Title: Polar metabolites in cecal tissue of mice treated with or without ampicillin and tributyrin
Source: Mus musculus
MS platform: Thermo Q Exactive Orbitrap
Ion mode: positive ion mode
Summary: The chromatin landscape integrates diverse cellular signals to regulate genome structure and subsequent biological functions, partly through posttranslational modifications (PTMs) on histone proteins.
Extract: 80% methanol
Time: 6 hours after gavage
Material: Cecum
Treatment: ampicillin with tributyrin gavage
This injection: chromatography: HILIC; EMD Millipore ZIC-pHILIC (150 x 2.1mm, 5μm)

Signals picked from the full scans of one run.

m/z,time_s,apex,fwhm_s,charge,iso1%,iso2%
296.258,532,5.1e4,25,-,-,-
102.091,534,1.9e5,38,-,-,-
134.117,534,1.7e5,8,-,-,-
226.082,534,1.7e5,23,-,-,-
160.097,534,1.5e5,42,-,-,-
87.055,534,6.8e4,38,-,-,-
86.032,534,6.3e4,10,-,-,-
447.093,535,2.8e5,19,1,22,4
157.170,536,3.2e5,59,-,-,-
186.112,536,2.9e5,17,-,-,-
116.070,536,2.7e5,27,-,-,-
222.020,536,2.4e5,19,-,-,-
206.045,536,1.4e5,19,-,-,-
434.196,536,1.1e5,15,-,-,-
261.121,536,1.0e5,29,-,-,-
315.158,536,1.0e5,31,-,-,-
182.081,536,9.3e4,11,-,-,-
113.071,536,8.5e4,109,-,-,-
186.060,536,8.0e4,17,-,-,-
136.023,536,7.2e4,10,-,-,-
456.178,536,6.6e4,17,1,20,-
138.034,538,2.4e5,17,-,-,-
60.081,538,2.1e5,15,-,-,-
152.071,538,1.1e5,31,-,-,-
150.077,538,9.6e4,15,-,-,-
342.203,538,8.9e4,36,-,-,-
89.059,538,6.9e4,8,-,-,-
118.122,540,2.2e5,8,-,-,-
191.111,540,1.7e5,56,-,-,-
252.109,540,1.1e5,105,-,-,-
246.109,540,9.9e4,10,-,-,-
70.065,540,7.3e4,44,-,-,-
128.107,540,5.3e4,33,-,-,-
213.094,540,5.2e4,31,-,-,-
59.061,542,4.7e5,139,-,-,-
163.133,542,3.0e5,67,-,-,-
144.048,542,2.8e5,27,-,-,-
88.021,542,1.8e5,17,-,-,-
242.158,542,1.4e5,56,-,-,-
159.113,542,1.3e5,13,-,-,-
297.145,542,1.3e5,17,-,-,-
209.069,542,1.2e5,13,-,-,-
173.100,542,1.1e5,10,-,-,-
244.112,542,8.5e4,8,-,-,-
265.112,542,8.3e4,96,-,-,-
178.122,542,6.6e4,10,-,-,-
162.112,544,6.7e5,17,-,-,-
234.077,544,6.6e5,57,-,-,-
134.117,544,5.0e5,11,-,-,-
148.097,544,2.0e5,25,-,-,-
84.055,544,1.8e5,15,-,-,-
244.191,544,1.6e5,56,-,-,-
115.123,544,1.5e5,44,-,-,-
189.124,544,1.5e5,21,-,-,-
173.092,544,1.4e5,11,-,-,-
404.219,544,1.4e5,11,-,-,-
217.118,544,9.4e4,10,-,-,-
122.081,544,9.1e4,48,-,-,-
208.118,544,8.6e4,10,-,-,-
839.462,544,1.9e5,15,1,8,-
839.663,544,1.6e5,15,-,-,-
839.863,544,1.2e5,15,-,-,-
458.196,544,1.1e5,19,1,23,-
839.061,544,6.4e4,15,-,-,-
130.159,546,6.4e5,126,-,-,-
260.161,546,2.7e5,36,-,-,-
131.049,546,2.6e5,15,-,-,-
143.154,546,2.4e5,52,-,-,-
140.082,546,2.1e5,36,-,-,-
162.076,546,1.7e5,42,-,-,-
128.101,546,1.4e5,8,-,-,-
101.115,546,7.6e4,59,-,-,-
839.262,546,1.5e5,15,1,22,-
840.064,546,7.4e4,15,-,-,-
103.054,548,5.3e5,11,-,-,-
149.060,548,4.3e5,13,-,-,-
204.027,548,1.9e5,8,-,-,-
204.216,548,1.8e5,17,-,-,-
86.031,548,1.2e5,8,-,-,-
151.096,548,1.1e5,67,-,-,-
84.045,548,9.6e4,10,-,-,-
190.086,549,3.0e5,11,-,-,-
107.049,549,1.7e5,11,-,-,-
604.327,550,6.9e4,32,1,35,-
60.081,551,6.6e5,11,-,-,-
102.091,551,4.1e5,19,-,-,-
207.113,551,3.6e5,19,-,-,-
407.240,551,1.3e5,8,-,-,-
124.039,551,1.2e5,40,-,-,-
587.159,552,3.1e5,19,1,25,6
565.177,552,2.6e5,23,1,27,-
603.133,552,1.3e5,19,1,30,10
235.165,553,5.4e5,13,-,-,-
134.118,553,4.8e5,11,-,-,-
572.234,554,9.5e4,15,1,28,8
445.111,554,8.0e4,17,1,20,-
71.872,557,1.2e5,17,-,-,-
145.050,559,6.3e5,19,-,-,-
204.219,559,2.8e5,17,-,-,-
152.107,561,6.2e5,13,-,-,-
166.107,561,3.3e5,13,-,-,-
242.100,561,3.1e5,15,-,-,-
150.113,561,1.4e5,10,-,-,-
151.097,561,1.2e5,8,-,-,-
538.250,561,9.2e4,13,1,22,-
128.070,563,2.5e5,44,-,-,-
87.093,563,1.8e5,11,-,-,-
227.139,563,1.1e5,21,-,-,-
138.116,565,4.9e5,15,-,-,-
203.103,565,1.0e5,10,-,-,-
238.111,567,2.1e5,13,-,-,-
84.081,567,1.8e5,34,-,-,-
202.107,567,1.8e5,8,-,-,-
298.097,567,1.4e5,27,-,-,-
124.039,567,1.3e5,92,-,-,-
91.107,567,1.2e5,11,-,-,-
153.139,567,1.0e5,13,-,-,-
75.031,567,1.0e5,13,-,-,-
520.274,567,5.6e4,13,1,31,-
699.720,567,5.5e4,17,3,64,-
186.112,568,3.9e5,19,-,-,-
135.102,568,2.1e5,97,-,-,-
300.121,568,2.0e5,17,-,-,-
194.129,568,1.8e5,17,-,-,-
158.118,568,1.6e5,69,-,-,-
132.052,568,1.4e5,11,-,-,-
212.139,568,1.2e5,13,-,-,-
727.351,569,2.7e5,11,1,37,14
858.446,569,9.9e4,11,1,47,17
647.394,569,8.8e4,11,1,35,10
498.289,571,1.2e5,21,1,26,-
72.081,572,2.2e5,25,-,-,-
196.080,572,1.0e5,25,-,-,-
158.081,572,9.2e4,19,-,-,-
462.268,573,1.3e5,19,1,24,-
480.278,573,1.2e5,19,1,28,-
468.250,573,5.6e4,23,1,33,-
615.180,573,5.4e4,34,-,-,-
175.071,574,1.0e5,15,-,-,-
533.326,575,1.3e5,17,1,30,-
143.154,576,5.1e5,61,-,-,-
94.065,576,4.2e5,11,-,-,-
288.228,576,2.9e5,15,-,-,-
286.140,576,2.3e5,19,-,-,-
308.047,576,1.8e5,23,-,-,-
99.055,576,1.7e5,23,-,-,-
191.111,576,1.6e5,86,-,-,-
322.107,576,1.4e5,15,-,-,-
218.139,576,1.4e5,17,-,-,-
228.196,576,1.3e5,30,-,-,-
125.107,576,1.0e5,17,-,-,-
232.154,576,7.6e4,15,-,-,-
139.086,576,6.4e4,13,-,-,-
113.034,576,5.9e4,17,-,-,-
257.149,576,5.5e4,8,-,-,-
138.043,578,6.0e5,9,-,-,-
100.076,578,5.5e5,134,-,-,-
145.119,578,1.8e5,13,-,-,-
119.070,578,1.5e5,15,-,-,-
244.191,578,1.3e5,90,-,-,-
103.039,578,1.2e5,17,-,-,-
178.072,578,1.1e5,13,-,-,-
332.096,578,8.4e4,19,-,-,-
296.089,578,7.2e4,19,-,-,-
237.123,578,6.6e4,17,-,-,-
395.202,578,6.5e4,13,-,-,-
200.092,578,6.2e4,13,-,-,-
81.017,578,5.3e4,8,-,-,-
480.176,578,1.4e5,17,1,21,-
372.151,580,6.4e5,13,-,-,-
182.102,580,5.9e5,17,1,9,-
270.085,580,2.2e5,13,-,-,-
142.086,580,1.8e5,21,-,-,-
338.342,580,1.3e5,23,-,-,-
160.097,580,1.3e5,25,-,-,-
309.042,580,1.3e5,27,-,-,-
182.056,580,1.2e5,13,-,-,-
314.146,580,1.2e5,9,-,-,-
101.071,580,1.0e5,19,-,-,-
252.144,580,9.3e4,17,-,-,-
103.131,580,8.8e4,15,-,-,-
182.081,580,8.4e4,15,-,-,-
168.096,580,7.1e4,17,-,-,-
200.165,580,6.6e4,9,-,-,-
289.232,580,6.4e4,8,-,-,-
263.124,580,6.3e4,15,-,-,-
228.123,580,6.3e4,11,-,-,-
215.094,580,6.0e4,9,-,-,-
89.071,580,5.8e4,11,-,-,-
195.123,580,5.7e4,9,-,-,-
332.186,580,5.7e4,9,-,-,-
439.194,580,5.1e4,19,-,-,-
104.107,582,4.7e5,15,-,-,-
146.081,582,2.0e5,21,-,-,-
147.065,582,1.8e5,17,-,-,-
133.072,582,1.7e5,13,-,-,-
215.103,582,6.4e4,8,-,-,-
59.073,582,6.4e4,19,-,-,-
70.065,582,6.0e4,11,-,-,-
109.101,582,5.2e4,11,-,-,-
502.158,582,2.0e5,21,1,21,-
255.134,584,1.2e5,13,-,-,-
442.165,584,7.3e4,23,1,21,-
85.028,586,1.6e5,15,-,-,-
151.096,586,8.8e4,17,-,-,-
117.102,586,7.7e4,8,-,-,-
55.054,586,5.0e4,11,-,-,-
558.168,586,7.6e4,13,-,-,-
400.183,587,3.4e5,21,-,-,-
87.093,587,1.6e5,13,-,-,-
227.103,587,1.2e5,36,-,-,-
178.123,587,1.1e5,53,-,-,-
132.151,587,8.0e4,11,-,-,-
110.071,587,5.5e4,8,-,-,-
514.313,588,5.5e4,44,-,-,-
176.128,589,6.7e5,21,-,-,-
199.063,589,1.9e5,17,-,-,-
60.081,589,1.3e5,21,-,-,-
180.146,589,8.9e4,19,-,-,-
306.060,589,7.6e4,13,-,-,-
174.076,589,7.6e4,21,-,-,-
161.165,589,6.5e4,17,-,-,-
129.066,589,6.4e4,21,-,-,-
153.060,589,6.2e4,13,-,-,-
618.306,590,9.4e4,38,1,35,7
133.099,591,5.5e5,17,-,-,-
370.234,591,4.0e5,17,-,-,-
258.109,591,3.7e5,15,-,-,-
209.092,591,3.4e5,11,-,-,-
171.076,591,2.6e5,19,-,-,-
303.155,591,2.6e5,17,-,-,-
178.053,591,1.7e5,19,-,-,-
91.107,591,1.2e5,19,-,-,-
174.124,591,1.1e5,19,-,-,-
343.190,591,9.0e4,21,-,-,-
182.060,591,8.8e4,19,-,-,-
111.092,591,7.9e4,42,-,-,-
113.071,591,7.8e4,88,-,-,-
278.223,591,6.5e4,8,-,-,-
358.197,591,6.4e4,13,-,-,-
289.139,593,4.6e5,17,1,17,-
144.102,593,3.0e5,21,-,-,-
56.050,593,2.2e5,38,-,-,-
126.066,593,2.0e5,23,-,-,-
99.055,593,1.8e5,73,-,-,-
189.087,593,1.6e5,21,-,-,-
100.050,593,1.4e5,25,-,-,-
195.088,593,1.4e5,46,-,-,-
80.049,593,1.2e5,25,-,-,-
297.145,593,1.0e5,61,-,-,-
74.087,593,1.0e5,8,-,-,-
55.054,593,9.8e4,8,-,-,-
115.075,593,6.3e4,11,-,-,-
535.109,594,8.6e4,23,-,-,-
72.981,595,6.4e5,13,-,-,-
328.139,595,3.5e5,21,1,20,-
194.102,595,2.7e5,23,-,-,-
132.152,595,9.7e4,11,-,-,-
155.107,595,9.5e4,65,-,-,-
217.118,595,9.5e4,53,-,-,-
156.066,595,9.3e4,25,-,-,-
168.096,595,7.4e4,65,-,-,-
215.103,595,6.0e4,27,-,-,-
438.239,595,5.4e4,23,-,-,-
353.192,597,3.7e5,13,-,-,-
186.076,597,3.2e5,53,-,-,-
113.107,597,2.8e5,6,-,-,-
431.097,597,2.6e5,21,-,-,-
170.081,597,2.2e5,86,-,-,-
107.967,597,9.6e4,25,-,-,-
226.180,597,9.1e4,88,-,-,-
255.145,597,9.0e4,23,-,-,-
147.092,597,7.7e4,73,-,-,-
188.092,597,7.3e4,27,-,-,-
154.086,597,6.9e4,6,-,-,-
310.176,597,5.3e4,42,-,-,-
174.113,599,5.0e5,19,-,-,-
130.061,599,1.5e5,15,-,-,-
176.092,599,1.2e5,21,-,-,-
279.134,599,9.0e4,42,-,-,-
213.094,599,8.8e4,19,-,-,-
256.166,599,8.4e4,59,-,-,-
167.090,599,7.3e4,23,-,-,-
172.181,599,7.2e4,38,-,-,-
229.118,599,6.7e4,40,-,-,-
205.118,599,6.2e4,23,-,-,-
487.234,599,5.1e4,36,1,27,-
101.060,601,6.9e4,19,-,-,-
129.139,603,6.1e5,15,-,-,-
158.154,603,5.3e5,25,-,-,-
56.050,603,1.7e5,11,-,-,-
145.049,603,1.7e5,17,-,-,-
228.196,603,1.2e5,59,-,-,-
159.076,603,1.1e5,15,-,-,-
186.113,603,9.6e4,21,-,-,-
70.065,603,8.4e4,40,-,-,-
308.091,603,8.1e4,36,-,-,-
131.162,603,5.8e4,31,-,-,-
110.071,603,5.7e4,38,-,-,-
151.116,603,5.2e4,13,-,-,-
123.941,603,5.2e4,13,-,-,-
462.191,603,6.5e4,29,1,24,-
487.192,603,5.9e4,13,1,16,-
130.050,605,6.9e5,15,1,6,-
101.107,605,4.9e5,13,-,-,-
84.044,605,3.6e5,19,-,-,-
180.033,605,2.1e5,21,-,-,-
116.107,605,1.8e5,13,-,-,-
246.108,605,1.1e5,15,-,-,-
148.060,605,1.0e5,25,-,-,-
290.135,605,8.3e4,17,-,-,-
155.118,605,6.6e4,59,-,-,-
122.071,605,6.3e4,27,-,-,-
184.061,605,5.2e4,13,-,-,-
110.060,605,5.2e4,23,-,-,-
697.276,605,7.3e4,36,1,30,-
675.294,605,6.3e4,32,1,34,-
150.113,607,6.8e5,17,-,-,-
208.064,607,4.5e5,19,-,-,-
144.066,607,3.3e5,23,-,-,-
246.095,607,2.0e5,21,-,-,-
325.161,607,1.6e5,32,-,-,-
203.103,607,5.6e4,13,-,-,-
275.124,607,5.6e4,19,-,-,-
159.157,607,5.4e4,17,-,-,-
193.134,607,5.3e4,34,-,-,-
486.189,607,2.6e5,36,-,-,-
120.065,608,2.2e5,27,-,-,-
127.050,608,1.0e5,19,-,-,-
225.116,608,1.0e5,17,-,-,-
342.202,608,7.8e4,38,-,-,-
88.050,608,6.9e4,38,-,-,-
115.050,608,5.6e4,17,-,-,-
280.264,608,5.3e4,11,-,-,-
111.055,610,1.3e5,69,-,-,-
112.076,610,5.3e4,29,-,-,-
74.060,612,1.5e5,97,-,-,-
186.087,612,1.2e5,17,-,-,-
338.342,612,1.1e5,61,-,-,-
262.069,612,1.0e5,19,-,-,-
193.098,612,6.8e4,21,-,-,-
148.043,612,5.6e4,19,-,-,-
210.124,612,5.6e4,13,-,-,-
187.133,612,5.0e4,17,-,-,-
246.134,612,5.0e4,19,-,-,-
188.128,614,4.1e5,19,1,11,-
322.143,614,2.6e5,21,1,15,-
106.086,614,2.2e5,88,-,-,-
112.087,614,1.6e5,101,-,-,-
205.101,614,1.3e5,10,-,-,-
130.106,614,9.5e4,21,-,-,-
238.129,614,6.3e4,25,-,-,-
200.165,614,5.1e4,44,-,-,-
276.144,616,2.7e5,29,1,19,-
60.045,616,2.7e5,65,-,-,-
252.109,616,1.2e5,95,-,-,-
245.161,616,8.7e4,19,-,-,-
142.123,616,8.0e4,82,-,-,-
72.044,616,7.3e4,23,-,-,-
113.047,616,5.6e4,19,-,-,-
105.068,616,5.3e4,19,-,-,-
81.017,616,5.3e4,48,-,-,-
134.081,618,4.8e5,101,-,-,-
149.082,618,3.6e5,69,-,-,-
150.076,618,1.2e5,21,-,-,-
201.087,618,1.2e5,21,-,-,-
128.107,618,8.4e4,42,-,-,-
178.107,618,8.3e4,27,-,-,-
185.128,618,7.5e4,31,-,-,-
246.145,618,6.5e4,25,-,-,-
109.101,618,6.2e4,57,-,-,-
201.160,618,5.3e4,13,-,-,-
455.181,618,4.5e5,17,1,18,3
509.161,618,2.5e5,13,1,20,4
114.091,620,4.5e5,92,-,-,-
146.980,620,4.2e5,73,-,-,-
204.134,620,3.7e5,23,1,11,-
98.071,620,1.1e5,17,-,-,-
117.102,620,1.1e5,65,-,-,-
158.165,620,9.6e4,40,-,-,-
245.090,620,5.9e4,15,-,-,-
269.107,620,5.6e4,31,-,-,-
139.050,620,5.6e4,42,-,-,-
137.071,620,5.4e4,17,-,-,-
97.076,620,5.2e4,27,-,-,-
505.243,620,6.0e4,29,-,-,-
282.049,622,6.7e5,19,1,13,7
240.142,622,1.2e5,90,-,-,-
76.039,622,7.7e4,19,-,-,-
125.107,622,6.1e4,36,-,-,-
464.207,622,5.7e5,34,1,21,3
477.163,622,2.2e5,17,1,21,3
451.230,622,5.7e4,23,-,-,-
109.063,624,4.3e5,6,-,-,-
295.158,624,2.4e5,29,1,18,-
316.137,624,1.0e5,31,-,-,-
277.199,624,9.1e4,90,-,-,-
105.067,624,6.7e4,8,-,-,-
332.110,624,5.5e4,23,-,-,-
107.070,624,5.1e4,42,-,-,-
